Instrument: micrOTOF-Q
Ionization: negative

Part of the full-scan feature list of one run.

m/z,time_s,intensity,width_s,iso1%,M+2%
164.072,79,4.1e2,7,-,-
512.857,79,1.9e2,4,-,-
306.932,80,3.4e2,3,-,-
362.026,80,1.7e2,2,-,-
523.088,81,2.0e2,10,-,-
180.974,81,5.0e2,2,-,-
323.097,81,2.2e2,3,-,-
316.950,82,6.1e2,2,-,-
235.926,82,2.8e2,4,-,-
190.928,82,2.5e2,3,-,-
387.117,83,7.5e2,7,-,-
597.108,83,4.8e2,5,30,-
463.139,83,3.9e2,5,-,-
477.127,83,3.3e2,4,-,-
417.142,83,2.9e2,3,-,-
530.119,84,2.4e2,7,-,-
531.124,84,1.7e2,2,-,-
240.911,84,2.3e2,2,-,-
444.868,84,2.1e2,3,-,-
180.971,85,4.4e2,3,-,-
267.074,85,4.1e2,3,-,-
455.096,85,2.8e2,2,-,-
235.929,85,2.1e2,3,-,-
659.081,85,1.8e2,6,-,-
462.135,86,7.2e2,2,-,-
288.936,86,3.6e2,3,-,-
342.106,86,2.6e2,3,-,-
446.894,86,2.7e2,3,-,-
208.967,86,2.9e2,2,-,-
226.966,87,4.4e2,7,-,-
158.981,87,3.8e2,5,-,-
514.893,87,2.2e2,1,-,-
288.930,87,3.3e2,2,-,-
239.901,88,2.1e2,9,-,-
545.111,88,1.8e2,2,-,-
114.990,88,1.8e2,5,-,-
256.954,89,4.4e2,12,-,-
384.932,89,3.7e2,4,-,-
310.928,89,6.8e2,8,-,-
477.124,89,5.9e2,6,-,-
304.911,89,5.2e2,3,-,-
372.900,90,1.8e2,2,-,-
452.919,90,1.7e2,3,-,-
316.948,91,8.6e2,18,-,-
455.096,91,3.4e2,2,-,-
423.150,92,2.8e2,3,-,-
178.976,92,2.2e2,5,-,-
446.899,92,3.2e2,1,-,-
267.072,92,2.8e2,5,-,-
210.948,92,2.7e2,2,-,-
387.118,93,3.5e2,3,-,-
240.912,93,2.6e2,2,-,-
356.925,93,1.9e2,2,-,-
226.963,94,4.4e2,2,-,-
130.966,94,3.4e2,9,-,-
428.900,94,2.0e2,4,-,-
475.147,95,1.8e2,3,-,-
206.974,95,4.6e2,9,-,-
210.948,96,3.7e2,3,-,-
276.948,96,2.5e2,5,-,-
218.103,96,1.8e2,4,-,-
158.980,97,3.5e2,3,-,-
514.887,97,2.6e2,2,-,-
455.099,97,1.7e2,4,-,-
423.148,97,3.3e2,2,-,-
304.915,98,7.0e2,10,-,-
306.945,98,1.9e2,6,-,-
564.850,98,1.7e2,3,-,-
130.968,98,3.2e2,4,-,-
508.866,99,2.1e2,2,-,-
180.973,100,6.6e2,5,-,-
256.952,100,3.7e2,2,-,-
384.933,100,3.4e2,4,-,-
292.925,100,2.0e2,3,-,-
440.881,100,3.7e2,6,-,-
226.965,101,5.0e2,7,-,-
455.101,101,2.9e2,2,-,-
508.881,101,1.8e2,3,-,-
267.074,101,2.6e2,6,-,-
206.973,102,5.6e2,5,-,-
256.956,102,2.7e2,2,-,-
341.110,102,6.5e2,6,-,-
513.122,102,4.0e2,5,-,-
512.851,102,1.9e2,2,-,-
226.971,103,3.1e2,3,-,-
446.134,103,3.1e2,4,-,-
208.956,103,2.5e2,3,-,-
452.910,103,2.1e2,3,-,-
344.934,103,2.0e2,4,-,-
304.915,103,7.5e2,6,-,-
208.963,104,2.8e2,6,-,-
372.900,104,2.6e2,3,-,-
477.156,104,3.2e2,2,-,-
190.931,104,3.1e2,2,-,-
294.949,104,1.8e2,4,-,-
346.928,105,1.8e2,3,-,-
523.081,105,1.6e2,3,-,-
580.838,106,1.8e2,6,-,-
178.976,106,3.4e2,6,-,-
431.154,107,5.5e2,9,-,-
206.969,107,3.7e2,3,-,-
452.926,107,2.4e2,2,-,-
513.124,107,3.6e2,2,-,-
444.870,107,2.1e2,3,-,-
478.170,107,2.0e2,2,-,-
440.891,107,2.7e2,7,-,-
446.900,108,4.2e2,8,-,-
372.896,108,1.9e2,4,-,-
378.917,108,7.6e2,9,-,-
158.977,108,4.1e2,8,-,-
360.907,108,2.7e2,5,-,-
341.108,108,6.6e2,11,-,-
344.932,108,3.2e2,3,-,-
190.925,108,2.8e2,3,-,-
428.887,108,2.2e2,3,-,-
582.878,109,1.6e2,6,-,-
477.157,109,5.1e2,7,42,-
384.931,110,4.4e2,3,-,-
514.893,110,3.9e2,4,-,-
288.939,110,3.6e2,5,-,-
256.953,110,3.0e2,4,-,-
256.956,110,5.0e2,3,-,-
226.969,110,5.0e2,4,-,-
496.880,111,1.9e2,2,-,-
210.952,111,3.5e2,3,-,-
440.883,111,2.4e2,4,-,-
304.913,112,5.6e2,5,-,-
428.895,112,2.3e2,2,-,-
447.144,112,1.8e2,4,-,-
444.870,112,1.9e2,2,-,-
440.892,113,2.7e2,3,-,-
362.940,113,1.8e2,4,-,-
384.940,113,3.4e2,2,-,-
158.979,114,3.7e2,2,-,-
208.958,114,2.1e2,5,-,-
240.918,114,1.9e2,3,-,-
477.157,115,3.6e2,4,-,-
304.915,115,6.0e2,5,-,-
452.921,115,2.6e2,6,-,-
380.154,115,1.8e2,3,-,-
210.950,115,3.5e2,2,-,-
178.980,115,2.4e2,5,-,-
372.899,115,2.1e2,3,-,-
235.926,116,3.2e2,4,-,-
455.105,116,2.6e2,4,-,-
446.132,116,2.1e2,2,-,-
267.062,116,1.8e2,3,-,-
362.938,116,2.1e2,4,-,-
387.107,116,4.0e2,3,-,-
444.877,117,1.7e2,2,-,-
508.872,118,2.1e2,4,-,-
208.961,118,1.9e2,2,-,-
130.965,119,3.3e2,6,-,-
180.974,119,6.8e2,7,-,-
210.952,119,3.4e2,3,-,-
445.138,119,8.1e2,9,32,-
452.921,120,3.1e2,1,-,-
333.181,120,3.0e2,2,-,-
446.904,120,2.8e2,3,-,-
508.866,120,1.8e2,2,-,-
304.911,120,7.3e2,3,-,-
256.954,120,4.6e2,4,-,-
446.145,120,1.9e2,4,-,-
384.934,121,4.1e2,6,-,-
514.891,121,2.8e2,5,-,-
342.113,121,2.1e2,6,-,-
210.945,121,2.4e2,4,-,-
513.131,122,1.9e2,5,-,-
130.968,122,3.5e2,4,-,-
376.888,122,1.8e2,3,-,-
306.934,123,3.7e2,2,-,-
267.073,123,3.7e2,3,-,-
194.905,123,1.9e2,2,-,-
431.158,123,3.5e2,2,-,-
428.886,123,2.4e2,3,-,-
235.921,124,3.9e2,5,-,-
496.872,124,2.1e2,3,-,-
446.131,124,2.4e2,3,-,-
226.963,124,5.5e2,3,-,-
491.134,125,5.4e2,5,-,-
210.950,125,3.4e2,3,-,-
440.890,125,2.9e2,2,-,-
455.106,125,1.9e2,2,-,-
362.938,125,1.7e2,3,-,-
190.929,125,2.6e2,6,-,-
316.948,126,8.4e2,10,-,-
514.888,126,2.9e2,3,-,-
428.894,126,1.9e2,2,-,-
491.143,127,4.6e2,7,-,-
235.926,127,2.9e2,5,-,-
431.155,127,4.6e2,1,-,-
130.963,127,2.1e2,3,-,-
208.961,128,2.0e2,5,-,-
226.967,128,5.0e2,4,-,-
514.898,128,2.4e2,3,-,-
513.130,128,2.1e2,2,-,-
210.958,128,1.8e2,2,-,-
146.964,128,1.8e2,3,-,-
304.913,129,8.3e2,8,-,-
491.138,129,6.5e2,5,-,-
256.955,129,3.8e2,3,-,-
477.162,129,4.6e2,2,-,-
387.110,130,6.1e2,4,-,-
228.962,130,2.4e2,3,-,-
384.932,131,4.2e2,4,-,-
446.142,131,2.4e2,5,-,-
342.110,132,2.5e2,3,-,-
496.881,132,2.5e2,2,-,-
194.908,132,1.8e2,1,-,-
455.098,132,3.6e2,2,-,-
204.085,132,2.9e2,3,-,-
401.024,132,2.3e2,2,-,-
513.121,132,3.9e2,6,-,-
655.273,132,3.0e2,2,-,-
492.137,132,1.7e2,4,-,-
384.939,133,4.2e2,9,-,-
226.965,133,3.8e2,6,-,-
130.966,133,3.8e2,4,-,-
288.939,133,3.0e2,7,-,-
225.066,133,2.0e2,3,-,-
477.162,133,4.2e2,2,-,-
339.054,133,2.1e2,4,-,-
447.144,133,2.1e2,3,-,-
235.924,134,3.4e2,3,-,-
239.904,134,2.0e2,5,-,-
446.135,135,4.3e2,2,-,-
333.042,135,2.7e2,3,-,-
206.973,135,6.6e2,3,-,-
475.145,135,4.9e2,2,39,-
259.129,135,3.4e2,3,-,-
210.951,136,2.9e2,2,-,-
372.899,136,2.8e2,3,-,-
477.157,136,6.7e2,3,-,-
378.913,136,5.9e2,3,-,-
492.147,136,2.7e2,2,-,-
259.132,137,4.1e2,4,-,-
235.928,137,3.1e2,6,-,-
514.119,137,3.1e2,3,-,-
581.111,137,3.0e2,5,-,-
339.060,137,2.6e2,3,-,-
267.076,137,2.8e2,6,-,-
130.968,137,2.8e2,4,-,-
455.107,138,2.5e2,4,-,-
267.072,138,2.5e2,6,-,-
444.870,138,2.2e2,2,-,-
146.956,138,1.8e2,4,-,-
455.099,138,4.0e2,3,-,-
545.152,139,3.7e2,3,-,-
559.129,139,2.1e2,3,-,-
256.957,139,3.6e2,2,-,-
228.958,139,2.3e2,4,-,-
397.070,139,2.0e2,3,-,-
440.897,140,2.4e2,1,-,-
514.883,140,1.7e2,3,-,-
339.055,140,2.9e2,3,-,-
306.932,140,3.6e2,6,-,-
204.084,140,3.1e2,3,-,-
512.852,140,2.3e2,3,-,-
431.156,141,8.0e2,7,27,-
310.928,141,7.0e2,3,-,-
294.953,141,1.9e2,2,-,-
158.978,142,2.9e2,4,-,-
559.134,142,1.9e2,5,-,-
316.948,142,7.1e2,8,-,-
272.073,142,2.6e2,3,-,-
317.066,143,2.0e2,5,-,-
145.933,143,1.7e2,4,-,-
225.064,143,2.9e2,3,-,-
440.892,143,2.2e2,3,-,-
206.975,144,4.0e2,4,-,-
455.099,144,3.0e2,3,-,-
310.932,144,7.9e2,4,-,-
204.084,144,6.2e2,4,-,-
267.079,144,2.3e2,2,-,-
180.972,145,4.2e2,5,-,-
491.140,145,5.4e2,4,-,-
293.049,145,3.1e2,5,-,-
469.013,145,3.2e2,3,-,-
401.022,145,2.5e2,2,-,-
655.260,146,3.4e2,4,-,-
446.907,146,3.1e2,2,-,-
362.936,146,2.7e2,3,-,-
339.058,146,2.5e2,4,-,-
281.111,146,3.6e2,2,-,-
333.183,147,5.4e2,2,-,-
226.966,147,3.8e2,19,-,-
158.978,147,3.4e2,6,-,-
180.974,148,5.0e2,4,-,-
130.968,148,3.2e2,2,-,-
401.167,148,2.0e2,3,-,-
533.152,148,3.3e2,2,-,-
446.902,149,2.9e2,5,-,-
455.103,149,3.0e2,8,-,-
276.944,149,2.8e2,3,-,-
114.985,149,2.0e2,3,-,-
344.933,149,1.8e2,3,-,-
267.066,149,3.2e2,3,-,-
288.938,149,3.2e2,2,-,-
488.147,150,2.8e2,5,-,-
190.925,150,2.0e2,2,-,-
259.130,150,7.8e2,6,-,-
384.938,151,3.5e2,2,-,-
514.902,151,2.2e2,5,-,-
304.914,151,7.0e2,17,-,-
281.110,151,4.3e2,2,-,-
502.197,151,3.7e2,2,-,-
452.917,151,2.6e2,4,-,-
555.133,151,2.6e2,3,-,-
349.097,151,3.4e2,2,-,-
256.956,151,3.2e2,3,-,-
440.884,152,3.7e2,4,-,-
288.936,152,2.8e2,1,-,-
489.161,152,2.2e2,3,-,-
387.115,153,7.7e2,26,-,-
428.885,153,2.9e2,2,-,-
310.931,153,8.2e2,8,-,-
559.130,154,5.6e2,3,-,-
256.953,154,5.1e2,3,-,-
384.931,154,2.9e2,2,-,-
655.269,155,5.2e2,6,41,-
259.130,156,7.4e2,4,-,-
239.902,156,1.8e2,3,-,-
206.974,156,5.1e2,4,-,-
130.967,156,4.1e2,4,-,-
281.110,156,4.8e2,2,-,-
276.948,156,2.6e2,2,-,-
190.930,156,2.4e2,2,-,-
256.953,157,5.0e2,2,-,-
371.098,157,2.9e2,3,-,-
349.097,157,3.7e2,4,-,-
310.931,157,8.2e2,6,-,-
378.916,157,7.5e2,9,-,-
504.141,157,2.2e2,4,-,-
360.912,157,2.2e2,3,-,-
656.266,158,3.0e2,2,-,-
571.125,158,4.5e2,3,-,-
344.929,158,1.9e2,2,-,-
180.973,158,5.4e2,9,-,-
502.203,158,3.2e2,4,-,-
455.093,159,2.5e2,6,-,-
384.935,159,4.2e2,6,-,-
276.950,159,3.4e2,2,-,-
158.981,159,3.1e2,3,-,-
378.921,159,5.9e2,4,-,-
475.150,159,3.1e2,5,-,-
276.945,159,2.2e2,6,-,-
206.971,160,5.2e2,15,-,-
356.919,160,2.1e2,2,-,-
459.147,160,6.0e2,4,-,-
137.026,160,2.4e2,3,-,-
208.958,160,1.9e2,3,-,-
723.259,161,4.7e2,2,-,-
452.922,161,1.9e2,2,-,-
446.904,161,3.5e2,5,-,-
306.938,161,2.6e2,3,-,-
316.947,161,8.2e2,15,-,-
555.136,161,5.4e2,4,-,-
256.949,162,3.3e2,4,-,-
158.977,162,2.7e2,4,-,-
178.980,162,1.9e2,4,-,-
460.155,163,2.6e2,4,-,-
344.935,163,1.8e2,7,-,-
655.260,163,6.9e2,2,-,-
226.963,164,2.9e2,4,-,-
316.951,164,5.3e2,6,-,-
558.101,164,3.4e2,2,-,-
114.990,164,2.3e2,4,-,-
130.964,164,3.3e2,3,-,-
700.100,164,2.0e2,2,-,-
564.116,165,8.4e2,3,-,-
518.117,165,4.5e2,2,-,-
235.927,165,2.6e2,2,-,-
632.116,165,5.3e2,4,32,-
558.113,166,3.3e2,6,-,-
580.099,166,3.2e2,3,-,-
586.110,166,1.8e2,4,-,-
310.932,166,6.9e2,8,-,-
288.936,166,2.7e2,5,-,-
450.129,166,2.0e2,3,-,-
378.919,166,5.2e2,5,-,-
524.148,166,2.1e2,2,-,-
518.122,167,4.4e2,7,-,-
626.090,167,3.6e2,4,-,-
304.910,167,4.2e2,5,-,-
312.107,167,3.9e2,2,-,-
304.916,168,5.3e2,6,-,-
648.073,168,2.0e2,2,-,-
306.938,168,2.5e2,5,-,-
114.989,168,2.0e2,3,-,-
459.150,169,8.7e2,4,32,-
504.143,169,3.5e2,3,-,-
633.108,169,2.4e2,2,-,-
514.886,169,2.3e2,5,-,-
533.152,170,5.0e2,6,56,-
694.082,170,2.3e2,9,-,-
310.926,170,5.0e2,2,-,-
256.956,170,4.7e2,4,-,-
312.112,170,4.2e2,6,-,-
378.914,171,5.2e2,4,-,-
226.966,171,3.4e2,3,-,-
